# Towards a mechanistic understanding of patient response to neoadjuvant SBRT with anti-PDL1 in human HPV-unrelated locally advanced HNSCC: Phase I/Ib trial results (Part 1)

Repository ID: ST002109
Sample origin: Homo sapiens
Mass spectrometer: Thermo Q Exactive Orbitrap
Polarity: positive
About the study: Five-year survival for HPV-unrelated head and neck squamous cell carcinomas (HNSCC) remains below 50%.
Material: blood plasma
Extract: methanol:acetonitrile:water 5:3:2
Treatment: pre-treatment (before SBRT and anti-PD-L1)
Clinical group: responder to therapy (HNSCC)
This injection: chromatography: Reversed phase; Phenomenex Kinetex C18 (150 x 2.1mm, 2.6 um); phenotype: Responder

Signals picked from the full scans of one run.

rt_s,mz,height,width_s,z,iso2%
148,281.052,9.1e3,6,-,-
148,123.069,8.3e3,10,-,-
148,222.098,7.7e3,3,-,-
149,269.107,8.4e3,14,-,-
149,128.043,7.5e3,4,-,-
149,158.118,6.4e3,5,-,-
150,84.045,2.5e5,24,-,-
150,125.071,1.3e5,16,-,-
150,131.082,1.0e5,49,-,-
150,118.070,3.6e4,33,-,-
150,147.077,1.2e4,27,-,-
150,196.091,1.2e4,3,-,-
150,160.080,1.1e4,19,-,-
150,72.058,1.1e4,3,-,-
150,189.077,9.1e3,5,-,-
150,127.062,8.9e3,5,-,-
150,140.126,8.6e3,6,-,-
150,167.082,8.5e3,6,-,-
150,70.041,7.3e3,7,-,-
150,151.050,6.5e3,3,-,-
150,139.157,9.0e3,18,-,-
150,315.092,7.6e3,2,-,-
150,241.074,1.1e4,9,-,-
150,150.078,7.2e3,4,-,-
151,86.037,8.4e3,14,-,-
151,610.184,1.9e4,18,-,-
151,828.550,1.8e4,13,-,-
151,798.538,1.7e4,6,-,-
151,736.575,1.5e4,12,-,-
151,811.667,1.4e4,22,-,-
151,556.173,1.1e4,4,-,-
151,783.066,8.5e3,4,-,-
151,497.343,8.5e3,3,-,-
152,654.331,4.5e4,2,-,-
152,343.295,2.2e4,6,-,-
152,83.040,1.7e4,5,-,-
152,838.509,1.0e4,14,-,-
152,544.337,9.4e3,2,-,-
152,637.305,2.4e4,2,-,-
152,785.650,1.1e4,3,-,-
152,324.326,1.1e4,3,-,-
152,659.287,1.8e4,2,-,-
152,682.363,1.6e4,2,-,-
152,86.084,1.1e4,21,-,-
152,174.128,7.8e3,3,-,-
152,207.033,7.0e3,3,-,-
152,293.098,7.0e3,6,-,-
153,122.097,2.1e4,10,-,-
153,108.081,1.9e4,7,-,-
153,96.922,1.4e4,10,-,-
153,100.113,1.1e4,7,-,-
153,268.263,1.0e4,5,-,-
153,136.112,9.4e3,3,-,-
153,742.535,8.4e3,2,-,-
153,240.232,1.2e4,23,-,-
153,100.027,8.7e3,4,-,-
153,140.126,8.3e3,3,-,-
153,100.087,7.7e3,3,-,-
153,142.134,6.4e3,3,-,-
154,127.039,8.2e4,32,-,-
154,143.034,6.5e4,7,-,-
154,129.055,2.6e4,13,-,-
154,108.045,1.8e4,7,-,-
154,85.048,1.4e4,41,-,-
154,124.076,9.4e3,6,-,-
154,248.059,9.1e3,5,-,-
154,151.087,8.4e3,5,-,-
154,151.070,8.3e3,5,-,-
154,185.941,7.8e3,2,-,-
154,227.104,7.6e3,6,-,-
154,180.065,9.9e3,10,-,-
154,186.131,7.3e3,9,-,-
155,83.081,2.7e4,2,-,-
155,160.097,1.2e4,6,-,-
155,224.067,8.9e3,6,-,-
155,111.044,8.0e3,4,-,-
155,178.097,7.4e3,7,-,-
155,104.107,2.3e5,2,-,-
155,675.675,6.4e4,2,1,-
155,468.389,1.6e4,5,-,-
155,119.082,1.4e4,8,-,-
155,424.363,1.3e4,2,-,-
155,194.140,1.3e4,16,-,-
155,154.134,9.6e3,5,-,-
155,184.957,9.1e3,4,-,-
155,99.019,7.7e3,5,-,-
155,112.095,1.1e4,7,-,-
155,380.337,1.0e4,5,-,-
155,157.080,8.2e3,5,-,-
155,154.093,7.3e3,4,-,-
156,182.081,9.2e3,3,-,-
156,142.123,7.5e3,5,-,-
156,136.075,1.7e4,9,-,-
156,168.065,1.6e4,10,-,-
156,147.079,1.2e4,13,-,-
156,181.026,1.2e4,11,-,-
156,595.135,1.1e4,7,-,-
156,67.030,7.9e3,3,-,-
157,123.069,7.6e3,6,-,-
157,752.557,1.0e4,6,-,-
158,82.639,2.3e4,3,-,-
158,114.079,9.8e3,2,-,-
159,807.571,5.6e4,2,-,-
159,113.060,4.7e4,3,-,-
159,768.551,3.7e4,5,1,-
159,805.554,3.5e4,2,-,-
159,146.117,3.4e4,2,-,-
159,796.524,2.2e4,5,-,-
159,795.571,1.7e4,13,-,-
159,797.585,1.6e4,15,-,-
159,785.650,1.5e4,5,-,-
159,153.066,1.4e4,43,-,-
159,838.509,1.4e4,3,-,-
159,830.564,1.3e4,16,-,-
159,744.552,1.3e4,9,-,-
159,86.072,9.7e3,12,-,-
159,100.027,9.3e3,2,-,-
159,70.041,8.6e3,2,-,-
159,83.082,3.4e4,2,-,-
159,83.487,2.3e4,2,-,-
159,222.098,1.3e4,3,-,-
159,297.242,1.3e4,7,-,-
159,166.086,1.3e4,12,-,-
159,241.074,1.2e4,3,-,-
159,630.192,1.1e4,3,-,-
159,85.053,1.1e4,15,-,-
159,145.097,1.1e4,5,-,-
159,215.128,1.1e4,12,-,-
159,721.556,1.1e4,8,-,-
159,162.077,1.1e4,4,-,-
159,85.062,1.0e4,3,-,-
159,219.107,9.1e3,13,-,-
159,160.097,9.0e3,5,-,-
159,234.098,8.7e3,6,-,-
159,315.093,8.6e3,4,-,-
159,180.113,8.4e3,4,-,-
159,125.058,7.6e3,4,-,-
160,127.062,6.8e3,6,-,-
160,782.059,9.7e3,9,-,-
160,100.087,7.7e3,4,-,-
160,121.059,1.2e4,10,-,-
160,742.535,8.7e3,4,-,-
161,104.107,2.3e5,2,-,-
161,176.101,9.1e3,5,-,-
161,189.077,7.6e3,5,-,-
161,269.211,1.1e4,41,-,-
161,86.037,1.0e4,8,-,-
161,161.078,1.0e4,8,-,-
161,776.606,9.3e3,10,-,-
161,72.058,9.0e3,9,-,-
161,140.036,8.1e3,2,-,-
162,97.053,8.6e3,7,-,-
162,194.081,7.4e3,5,-,-
162,526.431,1.2e4,4,-,-
162,228.232,9.4e3,12,-,-
163,79.042,1.2e4,7,-,-
163,269.107,1.0e4,5,-,-
163,179.056,8.9e3,6,-,-
163,184.957,8.4e3,7,-,-
163,140.126,7.9e3,3,-,-
164,438.378,1.7e4,5,-,-
164,83.081,2.6e4,6,-,-
164,85.068,2.3e4,19,-,-
164,70.041,7.9e3,3,-,-
164,554.175,4.3e4,3,-,-
164,108.081,1.9e4,9,-,-
164,394.353,1.8e4,4,-,-
164,556.173,1.6e4,4,-,-
164,675.543,9.5e3,8,-,-
164,112.095,9.3e3,5,-,-
164,216.124,6.6e3,2,-,-
165,150.128,1.3e4,7,-,-
165,241.074,1.1e4,8,-,-
165,346.009,8.5e3,9,-,-
165,206.058,8.0e3,5,-,-
165,726.559,7.3e3,4,-,-
165,146.117,3.7e4,3,-,-
165,732.552,1.2e4,5,-,-
165,630.192,1.1e4,4,-,-
165,350.326,1.1e4,2,-,-
165,785.651,1.1e4,2,-,-
165,136.112,9.4e3,4,-,-
165,137.065,8.2e3,3,-,-
166,121.975,1.1e4,9,-,-
166,83.486,2.2e4,8,-,-
166,139.158,8.9e3,4,-,-
167,113.060,5.3e4,9,-,-
167,224.067,1.4e4,8,-,-
167,227.104,1.2e4,4,-,-
167,161.078,1.1e4,6,-,-
167,228.232,1.0e4,7,-,-
167,178.081,9.7e3,3,-,-
167,124.076,9.0e3,5,-,-
167,200.201,8.5e3,5,-,-
167,281.247,8.3e3,6,-,-
167,257.114,8.1e3,6,-,-
167,149.090,7.9e3,7,-,-
167,73.077,1.5e4,20,-,-
167,154.134,1.1e4,6,-,-
167,85.053,9.3e3,5,-,-
167,81.018,8.5e3,8,-,-
167,121.051,7.7e3,4,-,-
167,114.079,6.6e3,2,-,-
168,269.226,3.3e4,2,-,-
168,281.051,9.7e3,20,-,-
168,429.088,8.9e3,6,-,-
168,97.053,8.1e3,3,-,-
168,253.216,8.0e3,3,-,-
168,156.102,7.6e3,4,-,-
168,129.046,7.1e3,5,-,-
168,145.097,9.3e3,7,-,-
168,141.015,8.1e3,4,-,-
169,267.268,7.5e3,3,-,-
169,726.558,7.7e3,3,-,-
169,160.097,7.7e3,4,-,-
170,104.107,2.6e5,2,-,-
170,108.081,1.3e4,3,-,-
170,168.113,1.1e4,9,-,-
170,736.575,1.1e4,11,-,-
170,137.065,7.1e3,2,-,-
170,83.041,1.8e4,4,-,-
170,268.263,1.1e4,12,-,-
170,840.523,1.0e4,6,-,-
171,100.087,1.2e4,4,-,-
171,86.085,1.1e4,3,-,-
171,234.098,1.1e4,7,-,-
171,154.134,9.7e3,3,-,-
171,203.092,9.6e3,8,-,-
171,172.956,8.6e3,4,-,-
171,181.145,7.2e3,3,-,-
171,71.025,6.6e3,3,-,-
172,84.045,2.3e5,6,-,-
172,113.060,4.1e4,2,-,-
172,523.358,1.3e4,14,-,-
172,219.107,1.1e4,12,-,-
172,798.539,1.1e4,7,-,-
172,145.985,1.1e4,27,-,-
172,87.045,1.1e4,18,-,-
172,785.651,9.6e3,6,-,-
172,129.102,9.0e3,4,-,-
172,72.058,9.0e3,5,-,-
172,185.941,1.3e4,19,-,-
172,122.035,8.7e3,5,-,-
172,90.092,8.1e3,7,-,-
173,115.076,1.2e4,24,-,-
173,669.175,9.6e3,5,-,-
173,99.069,8.2e3,5,-,-
173,119.082,1.5e4,23,-,-
173,227.154,1.2e4,20,-,-
173,675.543,1.0e4,3,-,-
173,830.564,9.2e3,3,-,-
173,100.113,9.1e3,5,-,-
173,125.084,8.3e3,7,-,-
173,182.081,8.1e3,2,-,-
174,113.060,4.4e4,5,-,-
174,465.128,1.3e4,11,-,-
174,297.242,1.1e4,13,-,-
174,186.131,1.0e4,7,-,-
174,149.090,8.6e3,4,-,-
174,429.088,6.9e3,3,-,-
175,369.351,4.1e4,2,-,-
175,282.279,9.7e3,5,-,-
176,112.087,1.4e5,35,-,-
176,89.507,1.1e4,7,-,-
176,125.035,9.5e3,5,-,-
176,161.078,8.5e3,2,-,-
176,140.036,7.1e3,3,-,-
176,114.030,1.1e4,5,-,-
176,103.087,1.3e4,9,-,-
176,201.101,1.0e4,3,-,-
176,166.086,1.0e4,3,-,-
176,121.051,9.4e3,4,-,-
176,102.068,9.2e3,12,-,-
177,70.030,1.1e4,4,-,-
177,100.087,1.1e4,5,-,-
177,86.085,1.0e4,2,-,-
177,91.051,9.8e3,4,-,-
177,108.064,8.6e3,5,-,-
177,130.098,1.6e4,8,-,-
177,544.338,1.2e4,3,-,-
177,160.097,9.8e3,5,-,-
177,81.054,9.6e3,2,-,-
178,99.045,1.1e4,31,-,-
178,110.080,9.2e3,6,-,-
178,126.103,1.7e5,13,-,-
178,113.060,4.8e4,3,-,-
178,132.066,1.4e4,21,-,-
178,136.076,1.3e4,6,-,-
178,117.022,1.2e4,8,-,-
178,112.087,1.6e5,3,-,-
178,180.113,1.5e4,9,-,-
178,256.263,1.5e4,11,-,-
178,215.128,1.3e4,4,-,-
178,127.074,1.3e4,8,-,-
178,147.079,1.2e4,6,-,-
178,76.059,1.2e4,10,-,-
178,121.040,1.2e4,3,-,-
178,129.102,1.1e4,3,-,-
178,196.119,1.1e4,2,-,-
178,555.177,1.1e4,2,-,-
178,391.284,1.1e4,8,-,-
178,154.093,1.0e4,5,-,-
178,356.070,1.0e4,4,-,-
178,167.081,9.9e3,4,-,-
178,155.118,9.5e3,8,-,-
179,238.130,1.4e5,89,-,-
179,83.040,3.4e4,3,-,-
179,178.081,1.5e4,4,-,-
179,150.086,1.3e4,7,-,-
179,122.035,1.3e4,3,-,-
179,669.175,1.2e4,6,-,-
179,176.101,1.2e4,4,-,-
179,524.370,1.0e4,3,-,-
179,166.080,9.3e3,3,-,-
179,130.533,8.3e3,5,-,-
179,542.321,1.5e4,7,-,-
179,70.041,1.2e4,6,-,-
179,156.102,1.1e4,4,-,-
179,104.107,2.1e5,4,-,-
179,520.340,7.1e4,23,1,-
179,83.081,2.7e4,17,-,-
179,146.117,2.6e4,12,-,-
179,795.571,2.4e4,3,-,-
179,629.195,1.9e4,6,-,-
179,226.180,1.7e4,3,-,-
179,150.128,1.6e4,10,-,-
179,268.263,1.5e4,4,-,-
179,226.216,9.2e3,2,-,-
180,119.090,1.1e4,2,-,-
181,151.087,1.5e4,6,-,-
181,72.058,1.4e4,7,-,-
181,170.096,1.2e4,3,-,-
181,228.232,1.1e4,2,-,-
181,140.127,8.7e3,3,-,-
181,536.165,5.0e4,7,-,-
181,138.995,2.0e4,5,-,-
181,152.071,1.9e4,21,-,-
181,89.508,1.6e4,8,-,-
181,127.062,1.5e4,16,-,-
181,281.247,1.5e4,4,-,-
181,109.102,1.4e4,30,-,-
181,248.059,1.3e4,3,-,-
181,612.167,1.2e4,2,-,-
181,140.036,1.1e4,5,-,-
181,111.044,1.1e4,3,-,-
181,189.101,8.9e3,3,-,-
181,104.107,1.1e5,2,-,-
181,180.124,1.3e4,2,-,-
181,281.165,1.2e4,20,-,-
181,181.145,1.2e4,7,-,-
181,297.242,1.1e4,5,-,-
182,213.983,1.0e4,15,-,-
182,429.089,1.0e4,3,-,-
182,537.166,2.0e4,6,-,-
184,104.107,1.6e5,3,-,-
184,228.196,2.7e4,2,-,-
184,215.104,1.2e4,7,-,-
184,85.068,3.3e4,11,-,-
184,122.035,1.6e4,6,-,-
184,178.072,1.5e4,12,-,-
184,239.104,1.5e4,2,-,-
184,356.070,1.3e4,3,-,-
184,795.570,1.2e4,3,-,-
184,111.092,2.0e5,11,-,-
184,141.079,1.1e5,81,-,-
184,83.040,3.6e4,10,-,-
184,189.077,2.4e4,3,-,-
184,227.104,2.1e4,10,-,-
184,241.119,2.0e4,5,-,-
184,147.078,2.0e4,9,-,-
184,87.045,1.5e4,2,-,-
184,256.263,1.4e4,8,-,-
184,196.119,1.2e4,2,-,-
184,108.064,1.2e4,3,-,-
184,99.069,1.1e4,2,-,-
184,90.092,1.1e4,5,-,-
184,142.123,9.7e3,4,-,-
185,83.486,2.8e4,12,-,-
185,82.042,2.0e4,15,-,-
185,123.069,1.7e4,4,-,-
185,102.068,1.5e4,6,-,-
185,158.081,1.5e4,25,-,-
185,125.035,1.4e4,7,-,-
185,202.072,1.4e4,8,-,-
185,299.079,1.4e4,12,-,-
185,184.957,1.2e4,15,-,-
185,166.086,1.2e4,2,-,-
185,231.135,1.2e4,4,-,-
186,121.975,1.3e4,5,-,-
186,75.032,1.2e4,3,-,-
186,720.552,2.3e4,10,-,-
186,70.041,1.9e4,12,-,-
186,100.053,1.4e4,5,-,-
186,191.129,1.2e4,5,-,-
186,595.135,2.3e4,20,-,-
187,113.060,5.5e4,5,-,-
187,86.037,2.6e4,11,-,-
187,146.081,1.7e4,13,-,-
187,269.211,1.7e4,7,-,-
187,224.067,1.4e4,15,-,-
